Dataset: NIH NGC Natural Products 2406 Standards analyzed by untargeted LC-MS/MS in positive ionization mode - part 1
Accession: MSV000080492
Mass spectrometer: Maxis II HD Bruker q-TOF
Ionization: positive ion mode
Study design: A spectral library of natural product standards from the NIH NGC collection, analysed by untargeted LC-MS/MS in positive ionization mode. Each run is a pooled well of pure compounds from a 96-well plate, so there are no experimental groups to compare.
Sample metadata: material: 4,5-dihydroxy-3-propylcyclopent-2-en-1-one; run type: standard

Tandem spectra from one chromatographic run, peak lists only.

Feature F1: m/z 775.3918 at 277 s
> 118.039 20
> 121.063 56
> 134.035 21
> 145.028 31
> 149.059 129
> 161.024 41
> 177.054 430
> 178.057 26
> 203.033 107
> 203.069 1000
> 204.074 98
> 205.082 28
> 209.078 109
> 235.055 20
> 255.103 31
> 319.096 21
> 347.094 38
> 351.123 73
> 379.118 446
> 380.118 109
> 411.142 181
> 412.146 35
> 434.122 24

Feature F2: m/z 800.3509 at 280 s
> 91.054 94
> 153.055 46
> 168.066 131
> 169.070 21
> 203.070 27
> 263.070 27
> 265.085 177
> 277.088 22
> 289.122 21
> 354.135 72
> 377.125 22
> 382.128 80
> 392.079 21
> 393.119 245
> 394.128 144
> 395.122 31
> 399.093 20
> 406.128 32
> 454.130 38
> 455.135 45
> 463.152 31
> 466.166 88
> 467.165 26
> 482.124 366
> 483.128 96
> 484.135 22
> 491.141 36
> 606.246 72
> 607.251 37
> 640.198 94
> 641.200 48
> 658.205 98
> 764.309 21
> 782.330 468
> 783.337 180
> 800.341 1000

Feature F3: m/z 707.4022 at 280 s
> 91.056 111
> 179.087 23
> 181.098 28
> 191.058 31
> 207.789 30
> 225.093 53
> 227.104 156
> 228.112 21
> 250.085 21
> 263.840 20
> 267.064 45
> 267.102 1000
> 268.103 161
> 269.113 23
> 285.107 69
> 286.112 31
> 321.147 34
> 323.165 647
> 324.171 160

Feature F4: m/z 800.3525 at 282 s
> 91.056 187
> 105.070 79
> 140.067 91
> 151.035 65
> 153.056 85
> 168.066 123
> 183.083 77
> 237.085 121
> 251.071 76
> 253.124 109
> 265.088 247
> 325.070 115
> 328.327 114
> 336.124 94
> 354.129 111
> 366.136 85
> 393.111 205
> 394.127 393
> 395.122 98
> 423.176 64
> 445.004 64
> 448.897 188
> 466.173 138
> 475.292 71
> 482.126 473
> 483.129 242
> 538.177 74
> 549.163 90
> 640.193 185
> 642.206 104
> 658.209 190
> 659.218 116
> 689.032 81
> 782.328 319
> 783.335 163
> 800.341 1000

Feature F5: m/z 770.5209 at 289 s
> 91.055 54
> 117.071 24
> 123.047 41
> 175.074 24
> 180.089 24
> 195.117 76
> 223.113 69
> 239.074 38
> 241.082 21
> 253.122 1000
> 254.127 166
> 255.139 64
> 265.130 20
> 293.155 23
> 295.169 47
> 321.187 23
> 363.198 32
> 377.247 453
> 378.252 99
> 379.120 36
> 391.120 75

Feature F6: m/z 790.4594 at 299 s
> 121.100 120
> 125.099 134
> 145.034 73
> 149.059 198
> 157.084 77
> 168.042 72
> 177.054 566
> 203.032 99
> 203.071 766
> 204.069 142
> 209.085 113
> 241.123 193
> 243.104 67
> 253.081 93
> 253.119 70
> 274.109 79
> 279.128 127
> 283.095 118
> 293.113 85
> 309.099 118
> 311.055 68
> 318.104 83
> 334.111 143
> 335.089 124
> 347.086 72
> 361.098 165
> 370.179 69
> 379.118 279
> 393.135 1000
> 394.138 330
> 429.154 97
> 463.982 69
> 519.258 148
> 601.344 93
> 604.545 88
> 618.311 107

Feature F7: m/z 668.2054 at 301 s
> 116.051 46
> 128.143 90
> 172.118 44
> 205.001 32
> 227.046 24
> 279.040 58
> 345.115 60
> 464.111 1000
> 465.113 214
> 466.109 310

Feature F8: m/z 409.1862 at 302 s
> 76.948 84
> 86.096 42
> 88.020 44
> 94.063 47
> 105.046 46
> 110.095 42
> 116.052 720
> 117.057 24
> 118.046 36
> 128.147 124
> 130.067 56
> 134.972 60
> 172.076 57
> 172.117 813
> 172.922 53
> 173.117 101
> 174.117 66
> 204.086 1000
> 205.078 63
> 206.087 32
> 250.999 40
> 269.087 47
> 309.142 57
> 332.254 34
> 332.297 263
> 344.774 72
> 373.178 30
> 391.374 31

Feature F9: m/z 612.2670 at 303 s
> 73.033 67
> 87.081 63
> 105.035 73
> 105.067 59
> 105.112 83
> 116.054 346
> 129.054 65
> 159.117 89
> 170.040 68
> 172.115 1000
> 174.112 71
> 175.049 79
> 176.041 55
> 177.058 50
> 203.068 96
> 203.152 75
> 204.085 185
> 220.179 44
> 225.038 72
> 226.047 55
> 236.066 107
> 238.850 44
> 250.044 75
> 266.987 48
> 279.170 53
> 284.982 61
> 302.887 68
> 308.078 76
> 309.117 68
> 334.906 51
> 341.004 64
> 355.062 92
> 386.170 61
> 439.123 62
> 489.047 45
> 562.399 57

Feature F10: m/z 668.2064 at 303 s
> 116.053 60
> 128.143 89
> 172.115 51
> 225.023 24
> 279.037 57
> 280.043 26
> 345.109 27
> 387.156 20
> 464.112 1000
> 465.113 134
> 466.111 282

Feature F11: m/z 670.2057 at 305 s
> 116.053 147
> 128.142 99
> 140.142 21
> 172.116 144
> 194.057 21
> 205.006 95
> 219.017 48
> 221.020 21
> 229.042 47
> 236.993 39
> 279.043 27
> 281.044 29
> 345.100 25
> 464.109 190
> 465.116 242
> 466.110 1000
> 467.113 144
> 468.107 120
> 670.200 35

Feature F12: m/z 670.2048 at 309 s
> 116.052 117
> 128.142 75
> 140.142 31
> 172.117 129
> 205.007 111
> 206.999 40
> 219.023 61
> 229.042 31
> 236.997 45
> 247.049 24
> 281.035 30
> 464.112 83
> 465.113 122
> 466.112 1000
> 467.116 167
> 468.108 188
> 670.198 46

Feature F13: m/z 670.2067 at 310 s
> 116.052 127
> 117.059 24
> 128.144 98
> 140.142 32
> 172.115 125
> 205.006 109
> 219.023 44
> 236.995 36
> 247.057 26
> 281.039 41
> 298.045 21
> 345.107 27
> 346.125 22
> 464.113 82
> 465.113 139
> 466.029 23
> 466.111 1000
> 467.118 201
> 468.104 212
> 670.204 23

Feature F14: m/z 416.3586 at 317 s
> 71.084 22
> 79.021 1000
> 81.015 22
> 83.086 22
> 86.099 32
> 93.068 31
> 97.062 54
> 97.098 22
> 100.076 48
> 109.104 24
> 111.082 48
> 114.091 54
> 121.100 56
> 128.107 43
> 142.998 27
> 149.131 28
> 156.139 22
> 163.150 24
> 170.150 23
> 177.164 26
> 184.165 37
> 219.213 29
> 240.233 40
> 296.295 34
> 296.331 26
> 303.299 72
> 321.315 77
> 338.272 25
> 338.342 625
> 339.346 169

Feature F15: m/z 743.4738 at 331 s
> 81.070 57
> 91.054 141
> 105.070 368
> 109.101 291
> 117.072 48
> 137.060 46
> 151.076 61
> 161.059 149
> 175.076 245
> 177.089 44
> 239.105 44
> 241.121 500
> 242.124 47
> 251.107 95
> 253.122 1000
> 254.128 160
> 255.136 130
> 265.120 211
> 266.125 57
> 279.134 72
> 281.151 63
> 293.152 74
> 305.152 175
> 307.170 105
> 361.218 134
> 365.244 59
> 371.167 64
> 491.218 187
> 492.223 86
> 493.238 604
> 494.239 168
> 519.250 166
> 601.332 304
> 602.335 115
> 619.336 51
> 743.467 479

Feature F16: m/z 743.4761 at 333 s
> 81.069 53
> 91.055 141
> 105.070 677
> 109.102 340
> 137.058 118
> 161.059 72
> 175.074 237
> 189.092 49
> 195.118 58
> 215.107 57
> 223.109 56
> 241.121 589
> 242.128 95
> 251.104 58
> 253.121 1000
> 254.124 78
> 255.135 122
> 257.120 59
> 265.120 289
> 267.137 71
> 279.138 52
> 293.156 65
> 297.159 50
> 305.153 167
> 361.222 80
> 369.178 49
> 373.216 51
> 491.230 167
> 493.238 322
> 494.246 70
> 519.254 171
> 520.254 59
> 601.332 343
> 602.325 60
> 725.451 58
> 743.468 325

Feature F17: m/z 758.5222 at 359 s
> 117.071 34
> 123.049 26
> 137.059 39
> 195.116 43
> 208.089 20
> 223.113 44
> 241.123 118
> 242.127 28
> 253.123 1000
> 254.126 130
> 255.139 81
> 295.171 23
> 307.173 31
> 377.251 393
> 378.253 85
> 741.483 40
> 742.489 29

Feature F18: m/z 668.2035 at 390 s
> 116.053 63
> 128.144 51
> 172.118 34
> 225.030 24
> 227.045 24
> 279.043 61
> 296.040 25
> 345.109 31
> 463.123 22
> 464.111 1000
> 465.113 181
> 466.113 167

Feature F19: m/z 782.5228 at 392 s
> 91.055 21
> 105.071 27
> 123.043 37
> 137.060 28
> 165.066 25
> 167.082 22
> 180.093 21
> 195.117 35
> 223.111 74
> 253.121 1000
> 254.124 180
> 255.137 64
> 295.167 44
> 377.245 369
> 378.252 67

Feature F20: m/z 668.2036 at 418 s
> 116.055 117
> 128.145 52
> 140.145 42
> 172.117 33
> 225.029 22
> 227.041 27
> 279.041 46
> 345.126 30
> 388.163 20
> 464.113 1000
> 465.117 165
> 466.107 99

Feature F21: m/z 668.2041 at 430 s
> 116.055 112
> 128.145 132
> 140.143 21
> 172.121 28
> 227.049 46
> 279.044 84
> 296.040 39
> 345.113 62
> 464.117 1000
> 465.122 150
> 466.118 132

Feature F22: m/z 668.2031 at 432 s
> 116.055 58
> 128.144 71
> 140.144 31
> 172.116 31
> 193.057 34
> 243.047 27
> 245.051 42
> 279.044 66
> 345.114 34
> 464.031 20
> 464.117 1000
> 465.121 221
> 466.120 109

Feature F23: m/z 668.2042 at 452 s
> 116.052 59
> 128.144 77
> 172.117 31
> 225.029 24
> 261.031 20
> 279.040 78
> 345.110 39
> 464.112 1000
> 465.112 167
> 466.109 160

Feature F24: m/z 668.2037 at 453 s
> 116.053 70
> 128.142 102
> 140.144 26
> 172.115 41
> 225.042 34
> 279.041 48
> 311.013 26
> 345.115 55
> 464.111 1000
> 465.111 258
> 466.109 106

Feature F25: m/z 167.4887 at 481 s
> 78.013 161
> 80.003 101
> 84.947 160
> 85.964 103
> 87.020 111
> 88.968 97
> 91.992 113
> 100.000 1000
> 100.999 284
> 101.998 674
> 108.015 376
> 109.002 85
> 110.004 117
> 110.991 54
> 112.000 100
> 114.986 147
> 133.982 86
> 138.927 103
> 138.989 220
> 143.980 127

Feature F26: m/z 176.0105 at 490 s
> 69.993 37
> 72.943 25
> 73.994 22
> 77.000 104
> 77.942 29
> 77.991 73
> 86.006 329
> 86.057 24
> 86.980 35
> 86.994 56
> 87.929 33
> 88.003 32
> 94.982 58
> 95.010 1000
> 96.002 56
> 102.952 24
> 104.016 187
> 105.013 21
> 107.001 22
> 108.995 24
> 116.006 266
> 116.990 21
> 120.005 22
> 125.010 78
> 126.026 30
> 138.998 22
> 146.007 36

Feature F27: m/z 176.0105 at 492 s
> 69.986 64
> 76.999 108
> 77.989 37
> 78.995 22
> 86.004 320
> 86.997 125
> 87.999 113
> 95.009 1000
> 96.000 111
> 104.014 323
> 105.001 53
> 107.124 46
> 116.005 284
> 119.992 27
> 125.010 43
> 137.000 23
> 146.009 75

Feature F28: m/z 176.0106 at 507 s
> 76.999 112
> 78.985 123
> 79.014 124
> 83.083 119
> 86.006 930
> 86.982 101
> 86.993 125
> 87.999 132
> 94.985 86
> 95.009 1000
> 96.013 122
> 104.015 640
> 107.002 207
> 116.008 741
> 116.993 114
> 118.991 116
> 125.015 211
> 137.926 88
> 146.008 178

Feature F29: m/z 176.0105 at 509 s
> 72.994 116
> 77.957 91
> 86.005 662
> 86.995 128
> 95.009 1000
> 96.000 175
> 103.857 87
> 104.014 80
> 110.988 79
> 116.005 646
> 120.964 92
> 125.015 96
> 146.012 50
